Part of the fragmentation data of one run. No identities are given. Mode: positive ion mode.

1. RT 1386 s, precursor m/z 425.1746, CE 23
M/Z;Abund
202.078;999
425.175;503
228.960;190
70.036;150
93.878;150
245.958;148
228.972;135
165.978;134

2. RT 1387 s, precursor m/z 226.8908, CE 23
M/Z;Abund
226.891;999
202.089;663
80.956;294
171.842;283

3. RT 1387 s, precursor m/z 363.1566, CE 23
M/Z;Abund
363.156;999
228.970;418
202.089;265
233.054;260
228.956;166
213.105;157
326.035;144
254.303;139
72.999;131

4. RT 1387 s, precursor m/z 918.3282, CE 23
M/Z;Abund
228.972;999
202.089;594
803.932;457
732.963;415
626.863;396
389.469;393
320.746;391
805.008;385
631.761;384
530.005;364
174.210;328

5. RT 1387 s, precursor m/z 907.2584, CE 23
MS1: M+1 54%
M/Z;Abund
429.088;999
107.967;838
356.069;739
559.026;670
149.183;611
409.218;599
444.745;586
141.136;566
97.031;546

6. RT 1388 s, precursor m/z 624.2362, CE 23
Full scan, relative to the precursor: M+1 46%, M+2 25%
M/Z;Abund
228.970;999
414.754;959
81.952;836
97.029;824
228.837;818
140.050;810
154.025;809
120.035;760

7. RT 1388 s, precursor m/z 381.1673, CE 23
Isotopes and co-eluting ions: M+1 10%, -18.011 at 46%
M/Z;Abund
381.167;999
228.972;52
58.074;49
144.955;44
83.904;44
64.901;43
101.870;42
61.997;41

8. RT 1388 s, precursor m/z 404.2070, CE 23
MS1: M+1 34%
M/Z;Abund
202.089;999
90.078;619
232.928;599
364.186;549
270.872;522

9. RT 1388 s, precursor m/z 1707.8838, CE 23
M/Z;Abund
202.089;999
636.406;772
174.071;692
202.139;655
167.493;563

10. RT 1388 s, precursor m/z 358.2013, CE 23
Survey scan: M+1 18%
M/Z;Abund
228.968;999
358.201;990
282.839;657
68.071;641
290.086;624
163.084;599
128.983;594
50.985;587
200.117;556

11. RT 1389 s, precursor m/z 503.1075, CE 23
M/Z;Abund
203.085;999
415.038;566
299.062;507
359.030;327
228.962;261
78.925;195
369.152;193
281.052;192
237.082;190
421.055;186
301.945;183

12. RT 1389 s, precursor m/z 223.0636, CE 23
M/Z;Abund
223.064;999
204.947;282

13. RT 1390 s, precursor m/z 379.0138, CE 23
M/Z;Abund
349.294;999
98.046;754
117.946;741
203.758;728

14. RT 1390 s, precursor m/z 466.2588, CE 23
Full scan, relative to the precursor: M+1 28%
M/Z;Abund
147.815;999
147.187;912
364.933;852
302.266;833

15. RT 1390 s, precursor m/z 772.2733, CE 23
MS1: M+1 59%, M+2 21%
M/Z;Abund
228.967;999
295.104;938
651.309;737
621.303;683
443.871;619
311.049;613
195.963;579
208.999;553
256.033;542

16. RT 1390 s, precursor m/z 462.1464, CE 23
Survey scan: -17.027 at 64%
M/Z;Abund
419.957;999
268.819;722
125.035;717
299.341;707
165.195;670
165.949;642

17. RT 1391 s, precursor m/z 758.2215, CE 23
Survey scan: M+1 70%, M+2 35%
M/Z;Abund
299.062;999
429.089;669
503.108;576
355.070;515
415.036;484
359.029;395
281.051;340
239.095;177
221.085;172
225.043;131
149.045;123
167.056;116
341.019;114
202.089;111

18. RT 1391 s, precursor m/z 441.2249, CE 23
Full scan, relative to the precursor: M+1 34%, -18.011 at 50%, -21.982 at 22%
M/Z;Abund
441.225;999
228.962;43
216.066;32
207.996;30
212.936;29

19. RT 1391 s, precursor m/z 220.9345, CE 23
M/Z;Abund
90.977;999
193.123;250
84.905;233
149.092;196
104.062;196
133.013;189

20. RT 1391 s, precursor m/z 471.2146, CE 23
M/Z;Abund
471.212;999
52.911;177
347.811;155
104.873;153
327.991;149
231.751;137
430.376;135

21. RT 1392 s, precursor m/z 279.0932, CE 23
M/Z;Abund
279.093;999
167.089;96
268.811;89
113.095;75

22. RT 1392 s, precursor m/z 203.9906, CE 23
M/Z;Abund
203.991;999
95.898;140
119.070;132

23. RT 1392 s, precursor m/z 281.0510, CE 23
M/Z;Abund
281.052;999
203.048;436
155.899;420
201.988;405

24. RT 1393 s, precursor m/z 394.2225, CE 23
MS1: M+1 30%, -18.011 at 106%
M/Z;Abund
88.978;999
228.970;979
74.034;714
246.750;626
132.963;595

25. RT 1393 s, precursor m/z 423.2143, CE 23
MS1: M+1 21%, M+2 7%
M/Z;Abund
423.214;999
228.974;71
228.961;62
90.997;52
264.197;49

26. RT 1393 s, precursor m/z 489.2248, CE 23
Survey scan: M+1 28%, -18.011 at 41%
M/Z;Abund
489.225;999
228.967;100
202.089;94
314.885;60
309.986;55
296.767;51
77.970;49

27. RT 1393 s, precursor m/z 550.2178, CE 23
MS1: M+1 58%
M/Z;Abund
202.089;999
295.738;579
230.963;570
122.967;545
90.106;538

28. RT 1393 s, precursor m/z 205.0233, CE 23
M/Z;Abund
205.023;999
88.978;205
202.089;185
135.117;120
103.862;107
137.983;106
120.021;100

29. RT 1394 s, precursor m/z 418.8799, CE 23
M/Z;Abund
116.942;999
163.700;803
134.642;784
111.570;748
145.099;730

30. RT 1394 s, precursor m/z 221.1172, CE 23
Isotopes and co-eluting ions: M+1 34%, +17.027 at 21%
M/Z;Abund
221.117;999
90.977;320
202.089;84
113.129;59
57.976;50

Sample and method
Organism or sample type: Homo sapiens
Mass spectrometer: Thermo Orbitrap Exploris 240
Sample: strain: HFF-hTERT fibroblasts; treatment: mock infection; time: 72 hours post infection; material: cultured fibroblast cells; chromatography: Reversed phase; Phenomenex Kinetex C18 (100 x 2.1mm,2.6um)
Project: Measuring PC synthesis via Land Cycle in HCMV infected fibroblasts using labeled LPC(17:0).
